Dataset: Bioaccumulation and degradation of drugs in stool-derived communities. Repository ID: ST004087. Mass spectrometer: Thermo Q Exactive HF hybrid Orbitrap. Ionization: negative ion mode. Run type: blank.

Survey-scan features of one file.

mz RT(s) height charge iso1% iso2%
250.145 22 2.0e5 - - -
127.051 22 4.0e4 - - -
279.008 22 3.7e4 - - -
343.021 22 3.5e4 - - -
283.002 22 3.3e4 - - -
247.020 22 3.1e4 - - -
297.017 22 2.9e4 - - -
200.092 22 2.8e4 - - -
583.387 23 1.8e5 1 28 -
130.992 23 1.7e5 - - -
465.432 23 1.2e5 - - -
341.004 23 7.4e4 - - -
271.001 23 5.1e4 - - -
135.006 23 4.7e4 - - -
223.134 23 1.8e5 - - -
317.006 23 6.6e4 - - -
339.009 23 6.5e4 - - -
385.031 23 5.4e4 - - -
235.004 23 4.9e4 - - -
395.317 24 2.4e5 - - -
395.275 24 1.8e5 - - -
265.148 24 1.8e5 - - -
439.380 24 1.7e5 - - -
395.244 24 1.4e5 - - -
162.982 24 1.1e5 - - -
118.992 24 7.0e4 - - -
411.312 24 2.2e5 - - -
339.218 24 2.2e5 - - -
427.307 24 2.1e5 - - -
383.244 24 1.8e5 - - -
385.297 24 1.7e5 - - -
439.343 24 1.4e5 - - -
339.145 25 2.2e5 - - -
399.276 25 2.1e5 - - -
355.177 25 2.1e5 - - -
447.224 25 2.0e5 - - -
399.203 25 1.9e5 - - -
425.291 25 1.8e5 - - -
407.193 25 1.7e5 - - -
369.228 25 1.7e5 - - -
441.286 25 1.6e5 - - -
337.030 25 1.6e5 - - -
341.124 25 1.6e5 - - -
267.124 25 1.5e5 - - -
413.182 25 1.5e5 - - -
397.260 25 1.5e5 - - -
325.166 25 1.5e5 - - -
325.129 25 1.2e5 - - -
399.166 25 1.2e5 - - -
383.208 25 1.2e5 - - -
449.203 25 1.1e5 - - -
473.278 25 1.0e5 - - -
308.999 25 1.0e5 - - -
403.161 25 2.5e5 - - -
327.145 25 2.4e5 - - -
329.124 25 2.4e5 - - -
183.066 25 2.4e5 - - -
371.171 25 2.3e5 - - -
188.998 25 2.3e5 - - -
259.083 25 2.3e5 - - -
401.182 25 2.3e5 - - -
287.033 25 2.3e5 - - -
157.050 25 2.3e5 - - -
377.146 25 2.3e5 - - -
311.150 25 2.2e5 - - -
419.229 25 2.2e5 - - -
341.270 25 2.2e5 - - -
241.072 25 2.2e5 - - -
305.023 25 2.1e5 - - -
385.187 25 2.1e5 - - -
195.102 25 2.1e5 - - -
477.235 25 2.1e5 - - -
359.135 25 2.1e5 - - -
237.035 25 2.0e5 - - -
461.240 25 2.0e5 - - -
431.193 25 2.0e5 - - -
371.208 25 2.0e5 - - -
153.055 25 2.0e5 - - -
291.008 25 2.0e5 - - -
183.102 25 1.9e5 - - -
345.192 25 1.9e5 - - -
137.060 25 1.8e5 - - -
401.219 25 1.8e5 - - -
111.008 25 1.8e5 - - -
315.028 25 1.7e5 - - -
415.234 25 1.7e5 - - -
323.014 25 1.7e5 - - -
333.018 25 1.7e5 - - -
319.039 25 1.7e5 - - -
301.012 25 1.7e5 - - -
329.197 25 1.6e5 - - -
475.219 25 1.6e5 - - -
167.071 25 1.6e5 - - -
445.208 25 1.6e5 - - -
429.214 25 1.6e5 - - -
157.086 25 1.6e5 - - -
371.244 25 1.6e5 - - -
345.119 25 1.6e5 - - -
501.270 25 1.6e5 - - -
385.224 25 1.5e5 - - -
435.224 25 1.5e5 - - -
399.239 25 1.5e5 - - -
373.223 25 1.5e5 - - -
461.203 25 1.5e5 - - -
211.061 25 1.5e5 - - -
385.151 25 1.5e5 - - -
301.093 25 1.4e5 - - -
433.172 25 1.4e5 - - -
413.219 25 1.3e5 - - -
365.025 25 1.3e5 - - -
138.019 25 1.3e5 - - -
355.020 25 1.3e5 - - -
403.234 25 1.2e5 - - -
97.029 25 1.2e5 - - -
429.250 25 1.2e5 - - -
369.156 25 1.2e5 - - -
489.271 25 1.2e5 - - -
269.042 25 1.1e5 - - -
335.034 25 1.1e5 - - -
313.032 25 1.0e5 - - -
353.025 25 1.0e5 - - -
387.027 25 1.0e5 - - -
349.151 25 2.5e5 - - -
226.995 25 2.4e5 - - -
377.182 25 2.3e5 - - -
429.138 25 2.3e5 - - -
207.009 25 2.3e5 - - -
225.150 25 2.1e5 - - -
275.150 25 2.1e5 - - -
349.187 25 2.1e5 - - -
485.101 25 2.1e5 - - -
321.120 25 2.0e5 - - -
239.015 25 2.0e5 - - -
173.022 25 2.0e5 - - -
379.198 25 2.0e5 - - -
236.999 25 2.0e5 - - -
263.077 25 1.9e5 - - -
331.103 25 1.9e5 - - -
291.109 25 1.9e5 - - -
331.023 25 1.8e5 - - -
194.988 25 1.8e5 - - -
393.177 25 1.7e5 - - -
204.993 25 1.7e5 - - -
289.093 25 1.7e5 - - -
219.009 25 1.7e5 - - -
319.231 25 1.6e5 - - -
299.016 25 1.6e5 - - -
433.245 25 1.6e5 - - -
291.145 25 1.6e5 - - -
405.214 25 1.6e5 - - -
319.177 25 1.6e5 - - -
189.018 25 1.5e5 - - -
165.019 25 1.5e5 - - -
269.006 25 1.5e5 - - -
171.007 25 1.5e5 - - -
389.146 25 1.5e5 - - -
271.021 25 1.4e5 - - -
445.245 25 1.4e5 - - -
349.013 25 1.4e5 - - -
321.018 25 1.4e5 - - -
224.999 25 1.4e5 - - -
389.219 25 1.4e5 - - -
303.028 25 1.4e5 - - -
371.134 25 1.3e5 - - -
319.003 25 1.3e5 - - -
319.104 25 1.3e5 - - -
112.980 25 1.3e5 - - -
421.209 25 1.3e5 - - -
267.010 25 1.3e5 - - -
281.026 25 1.3e5 - - -
351.009 25 1.3e5 - - -
447.188 25 1.2e5 - - -
339.200 25 1.2e5 - - -
463.219 25 1.2e5 - - -
415.161 25 1.1e5 - - -
152.996 25 1.0e5 - - -
449.240 25 1.0e5 - - -
297.153 25 9.9e4 - - -
112.999 25 9.3e4 - - -
347.034 25 9.1e4 - - -
112.964 26 1.4e5 - - -
350.109 27 1.2e5 - - -
190.976 27 7.9e4 - - -
129.936 27 7.2e4 - - -
338.110 27 4.6e4 - - -
255.822 27 1.7e5 - - -
248.922 27 1.3e5 - - -
219.087 27 1.2e5 - - -
136.862 27 1.1e5 - - -
148.918 27 9.7e4 - - -
197.889 27 8.4e4 - - -
340.836 27 7.2e4 - - -
408.151 27 7.0e4 - - -
378.141 27 5.7e4 - - -
109.040 27 5.1e4 - - -
360.881 27 4.5e4 - - -
257.819 28 1.6e5 - - -
216.877 28 1.2e5 - - -
136.909 28 1.2e5 - - -
117.928 28 1.1e5 - - -
